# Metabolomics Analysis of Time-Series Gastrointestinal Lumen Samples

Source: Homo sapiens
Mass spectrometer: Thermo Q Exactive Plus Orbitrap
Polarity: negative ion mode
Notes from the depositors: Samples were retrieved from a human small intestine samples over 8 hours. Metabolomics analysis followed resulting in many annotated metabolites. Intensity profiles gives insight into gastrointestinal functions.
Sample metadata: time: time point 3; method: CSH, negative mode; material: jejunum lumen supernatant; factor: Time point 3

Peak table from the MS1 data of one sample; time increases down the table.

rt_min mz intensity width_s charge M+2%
2.65 242.9843 9.8e4 3 - -
2.66 365.2448 3.8e5 3 1 -
2.66 375.2735 2.1e5 4 - -
2.67 213.0860 2.0e5 3 - -
2.67 213.1352 1.4e5 6 - -
2.67 178.9436 1.0e5 6 - -
2.68 381.2262 1.7e5 3 - -
2.68 281.3304 1.5e5 3 - -
2.68 212.0479 1.4e5 7 - -
2.68 218.0052 1.2e5 5 - -
2.70 137.0258 4.0e5 6 - -
2.70 391.2616 1.7e5 3 - -
2.70 114.9346 1.4e5 3 - -
2.71 415.3051 3.5e5 3 1 -
2.71 297.1517 8.9e4 7 - -
2.72 232.9781 3.4e5 25 - -
2.72 155.9453 2.6e5 20 - -
2.73 443.2119 8.7e4 4 - -
2.73 551.3566 8.1e4 3 - -
2.73 351.2503 4.6e5 4 1 -
2.73 226.0895 1.0e5 3 - -
2.73 399.2196 7.4e4 3 - -
2.74 365.2348 2.7e5 4 - -
2.74 337.2348 1.1e5 4 - -
2.74 440.9472 1.1e5 4 - -
2.74 367.2309 1.0e5 5 - -
2.74 287.9102 9.5e4 7 - -
2.75 336.8971 7.4e4 3 - -
2.76 211.2263 2.1e5 7 - -
2.77 212.1338 7.5e5 5 - -
2.78 135.0341 2.3e5 15 - -
2.78 547.3057 2.2e5 3 1 -
2.79 116.3254 2.0e5 3 - -
2.79 523.2610 1.3e5 3 - -
2.79 336.9086 1.1e5 7 - -
2.79 116.3280 1.1e5 3 - -
2.79 797.5773 9.7e4 2 - -
2.79 215.0808 7.5e4 13 - -
2.80 639.2677 4.7e5 3 1 31
2.80 116.9269 1.8e5 26 - -
2.80 650.3532 1.3e5 3 - -
2.80 215.0085 1.3e5 34 - -
2.80 481.2278 1.3e5 2 - -
2.80 142.0393 8.6e4 6 - -
2.81 389.2658 3.5e5 3 - -
2.81 403.2504 2.6e5 4 - -
2.81 357.2787 2.4e5 3 - -
2.81 171.1012 9.9e4 5 - -
2.81 673.3913 2.1e5 3 1 -
2.81 394.2610 1.6e5 5 - -
2.81 197.0472 1.2e5 10 - -
2.81 405.2465 1.2e5 3 - -
2.83 173.9559 3.8e5 26 - -
2.83 401.2891 3.3e5 3 - -
2.83 349.2734 1.8e5 3 - -
2.83 118.0281 1.2e5 5 - -
2.83 172.9522 7.2e4 13 - -
2.84 212.1025 1.1e5 5 - -
2.84 365.2349 6.1e5 3 1 45
2.84 337.2347 1.8e5 3 - -
2.84 601.5210 1.1e5 3 - -
2.85 137.0258 3.0e5 6 - -
2.85 443.2120 1.8e5 4 - -
2.85 327.2056 1.7e5 3 - -
2.85 433.2531 1.3e5 2 - -
2.86 505.3340 2.9e5 3 1 -
2.86 123.9004 9.0e4 11 - -
2.87 144.9730 1.1e5 3 - -
2.87 209.9333 1.3e5 5 - -
2.88 233.9228 2.1e5 11 - -
2.88 292.9448 1.7e5 9 - -
2.88 214.0646 1.4e5 2 - -
2.89 234.9196 3.4e5 25 - -
2.89 414.8857 1.8e5 12 - -
2.89 364.8879 1.1e5 4 - -
2.89 470.2666 9.7e4 12 - -
2.89 316.9223 7.7e4 12 - -
2.90 242.1749 2.4e5 2 - -
2.90 215.0032 3.4e5 25 - -
2.91 286.9107 5.9e5 25 - -
2.91 212.0130 5.7e5 4 - -
2.91 137.0258 3.4e5 4 - -
2.91 292.8902 2.7e5 25 - -
2.91 262.0199 1.9e5 25 - -
2.91 239.0585 1.2e5 3 - -
2.91 434.8596 8.3e4 15 - -
2.92 288.9077 3.0e5 21 - -
2.92 415.3051 1.3e5 3 - -
2.92 370.8671 1.0e5 7 - -
2.92 215.0808 7.9e4 9 - -
2.93 116.0238 1.1e5 4 - -
2.94 212.0549 4.1e5 24 - -
2.94 358.9444 1.5e5 3 - -
2.95 213.0865 2.5e5 4 - -
2.95 213.0219 1.4e5 10 - -
2.95 121.0278 9.8e4 9 - -
2.96 605.4040 5.4e5 3 1 -
2.96 439.2817 1.8e5 4 - -
2.96 265.1465 1.1e5 4 - -
2.96 334.1056 1.1e5 5 - -
2.96 344.9292 1.0e5 8 - -
2.96 297.2789 9.4e4 5 - -
2.96 201.0241 9.1e4 24 - -
2.98 212.0226 2.3e5 4 - -
2.98 155.9453 2.0e5 4 - -
2.98 409.2427 1.3e5 5 - -
2.98 268.9002 1.1e5 3 - -
2.98 479.3179 9.1e4 3 - -
2.99 137.0258 2.8e5 4 - -
2.99 175.9516 1.2e5 4 - -
2.99 297.9965 1.2e5 4 - -
2.99 299.0049 1.0e5 3 - -
2.99 382.9138 1.0e5 9 - -
2.99 118.9679 9.7e4 3 - -
2.99 210.9304 5.2e5 26 - -
2.99 310.9009 2.5e5 25 - -
2.99 223.0189 1.5e5 19 - -
3.00 116.9708 2.2e5 5 - -
3.00 142.0031 7.9e4 6 - -
3.01 174.9522 8.3e5 27 - -
3.01 445.2198 2.1e5 12 - -
3.01 447.2167 1.1e5 4 - -
3.01 364.8879 1.1e5 2 - -
3.02 305.0220 9.4e4 7 - -
3.02 116.0238 8.8e4 2 - -
3.03 157.1217 4.4e5 8 - -
3.03 242.1748 4.3e5 2 - -
3.03 396.9291 2.2e5 12 - -
3.03 374.8931 1.8e5 33 - -
3.03 333.2790 2.6e5 2 - -
3.03 409.2915 1.3e5 4 - -
3.03 336.9627 1.3e5 3 - -
3.03 316.1032 1.2e5 4 - -
3.04 314.9265 3.1e5 34 - -
3.04 332.2693 2.1e5 8 - -
3.04 380.2501 8.6e4 3 - -
3.05 212.1269 8.2e5 3 - -
3.05 139.0054 7.7e5 4 - -
3.05 386.2895 7.5e5 2 - -
3.05 276.9417 2.8e5 1 - -
3.05 418.9112 2.2e5 3 - -
3.05 199.1690 1.9e5 3 - -
3.05 599.5242 1.1e5 2 - -
3.05 695.5616 6.9e5 2 1 -
3.05 358.1499 6.8e5 3 - -
3.05 293.1746 6.8e5 3 - -
3.05 378.2749 6.2e5 3 - -
3.05 449.3103 6.0e5 3 - -
3.05 491.3576 5.6e5 3 1 -
3.05 506.3748 4.9e5 3 - -
3.05 393.2823 4.0e5 3 1 -
3.05 311.1675 3.1e5 17 - -
3.05 234.9743 2.8e5 36 - -
3.05 254.9598 2.6e5 34 - -
3.05 211.2262 2.4e5 2 - -
3.05 304.2121 1.6e5 3 - -
3.05 280.2350 1.3e5 5 - -
3.05 118.0282 1.3e5 3 - -
3.05 440.9474 8.9e4 10 - -
3.05 181.0079 8.1e4 2 - -
3.05 474.8520 8.1e4 14 - -
3.06 184.0420 4.1e5 31 - -
3.06 369.2994 3.6e5 3 - -
3.06 344.1343 1.3e5 3 - -
3.07 246.9799 2.1e5 5 - -
3.07 298.1289 1.9e5 4 - -
3.07 220.0188 1.9e5 10 - -
3.08 336.9085 1.2e5 6 - -
3.09 135.0342 2.4e5 8 - -
3.09 213.1332 1.6e5 26 - -
3.10 276.9419 1.0e5 3 - -
3.10 291.0064 9.5e4 2 - -
3.10 212.0959 2.8e5 6 - -
3.10 212.0473 2.3e5 2 - -
3.11 286.9108 5.9e5 5 - -
3.11 447.2167 1.4e5 3 - -
3.12 445.2199 3.9e5 5 - -
3.12 469.2641 3.1e5 8 - -
3.12 288.9077 3.0e5 5 - -
3.12 292.8903 2.4e5 5 - -
3.12 262.0200 2.2e5 6 - -
3.12 116.9708 2.1e5 5 - -
3.12 233.9228 1.9e5 5 - -
3.12 409.2430 1.9e5 6 - -
3.12 333.2789 1.6e5 2 - -
3.12 142.9773 1.3e5 5 - -
3.12 287.9103 1.2e5 3 - -
3.12 218.0053 1.1e5 7 - -
3.12 232.9781 2.9e5 6 - -
3.12 292.9448 1.4e5 7 - -
3.12 461.2477 1.3e5 1 - -
3.12 114.9346 1.0e5 8 - -
3.13 173.9560 3.1e5 7 - -
3.13 234.9196 2.9e5 6 - -
3.13 297.9964 1.2e5 4 - -
3.13 175.9516 9.6e4 4 - -
3.13 118.9679 9.3e4 5 - -
3.13 215.0032 3.5e5 6 - -
3.13 211.2259 2.4e5 4 - -
3.13 212.1024 1.4e5 3 - -
